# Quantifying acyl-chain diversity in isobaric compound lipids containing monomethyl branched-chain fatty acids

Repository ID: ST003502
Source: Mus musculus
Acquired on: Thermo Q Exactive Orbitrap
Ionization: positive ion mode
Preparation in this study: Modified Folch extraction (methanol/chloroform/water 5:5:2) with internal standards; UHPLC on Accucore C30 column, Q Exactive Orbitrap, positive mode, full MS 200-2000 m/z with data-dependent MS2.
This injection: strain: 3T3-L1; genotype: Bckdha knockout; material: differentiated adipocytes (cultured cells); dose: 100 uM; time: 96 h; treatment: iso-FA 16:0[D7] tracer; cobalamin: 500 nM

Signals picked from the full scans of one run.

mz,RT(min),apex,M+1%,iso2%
1653.5644,25.24,6.9e5,-,-
876.7426,25.25,3.2e6,-,-
1698.5466,25.25,3.2e6,112,76
663.4524,25.25,2.8e6,-,-
732.5525,25.25,1.9e6,-,-
838.7873,25.25,1.8e6,60,-
896.8406,25.25,1.7e6,-,-
565.5674,25.25,6.3e5,-,-
887.8190,25.27,2.5e6,67,-
950.8162,25.27,1.6e6,62,40
895.8442,25.27,1.4e6,-,-
856.7043,25.27,1.1e6,-,-
213.9519,25.27,9.0e5,-,-
1694.5937,25.27,8.8e5,-,-
938.8947,25.27,8.3e5,-,-
542.5522,25.27,5.5e5,-,-
535.5075,25.27,4.6e5,-,-
214.2028,25.27,4.2e5,-,-
1667.5774,25.30,1.1e6,115,83
929.7577,25.30,8.5e5,-,-
794.7242,25.33,2.7e6,-,-
827.7850,25.33,2.6e6,-,-
207.4481,25.33,1.4e6,-,-
833.7463,25.33,8.8e5,-,-
207.6989,25.33,7.2e5,-,-
320.3170,25.33,4.0e5,-,-
1641.5662,25.34,2.3e6,154,89
555.5247,25.34,6.7e5,-,-
812.7716,25.35,2.0e6,70,-
1615.5434,25.35,1.0e6,120,-
903.7420,25.37,2.0e6,-,-
1620.5004,25.37,1.5e6,104,-
824.8387,25.37,1.3e6,-,-
448.3502,25.37,3.7e5,-,-
817.7992,25.38,1.5e6,-,-
1691.5021,25.38,1.4e6,136,58
916.8313,25.40,2.7e6,73,-
877.7243,25.40,8.8e5,76,-
895.7144,25.41,1.4e6,-,-
218.6950,25.41,4.2e5,-,-
1665.4885,25.42,1.5e6,111,67
1710.4752,25.42,1.3e6,119,-
801.7672,25.42,1.1e6,-,-
493.4074,25.42,7.1e5,-,-
888.7984,25.44,2.2e6,-,-
1684.4607,25.45,3.4e6,116,70
869.6984,25.45,3.3e6,56,19
889.7995,25.45,2.6e6,-,-
831.7415,25.45,1.7e6,84,-
1681.5103,25.45,1.4e6,-,-
407.2558,25.47,8.4e5,-,-
535.5081,25.47,7.1e5,-,-
1679.5025,25.48,1.2e6,109,-
212.4418,25.48,8.6e5,-,-
212.1910,25.49,1.3e6,-,-
1658.4428,25.51,3.2e6,117,78
1653.4917,25.51,2.6e6,84,51
854.7650,25.51,5.6e5,-,-
1634.4344,25.52,2.9e6,42,-
844.6874,25.52,2.5e6,-,-
805.7260,25.54,2.3e6,57,-
205.6871,25.54,1.6e6,-,-
205.9379,25.54,1.0e6,-,-
313.2731,25.54,7.9e5,-,-
822.8808,25.55,2.0e6,-,-
887.7871,25.55,1.0e6,-,-
889.8755,25.55,8.8e5,-,-
889.8346,25.56,1.7e6,-,-
1601.4577,25.58,2.1e6,64,59
836.8382,25.59,2.3e6,-,-
795.7270,25.59,1.5e6,-,-
801.7648,25.59,1.4e6,-,-
793.7106,25.59,9.2e5,-,-
845.6878,25.59,7.9e5,-,-
1606.4117,25.61,2.2e6,116,53
796.6613,25.61,1.5e6,63,-
930.8465,25.61,1.0e6,-,-
881.7458,25.62,8.5e5,-,-
817.6691,25.62,8.1e5,-,-
939.9068,25.62,7.2e5,-,-
896.8448,25.62,6.6e5,-,-
925.8918,25.62,4.7e5,-,-
547.4714,25.63,2.7e6,37,-
898.7840,25.65,2.3e6,79,-
897.8582,25.65,7.1e5,41,-
240.2678,25.65,4.7e5,-,-
931.8454,25.66,2.8e6,-,-
926.8935,25.66,3.6e5,-,-
908.8055,25.66,3.2e5,-,-
809.7410,25.66,3.1e5,-,-
765.5766,25.66,3.1e5,-,-
913.8907,25.68,1.8e6,-,-
927.9072,25.68,1.3e6,69,22
778.7265,25.68,1.3e6,64,13
521.4558,25.68,1.2e6,40,-
570.5466,25.68,5.8e5,-,-
830.7592,25.68,5.6e5,-,-
1655.5791,25.68,5.2e5,122,-
1630.5655,25.68,3.3e5,-,-
794.7223,25.69,2.7e6,-,-
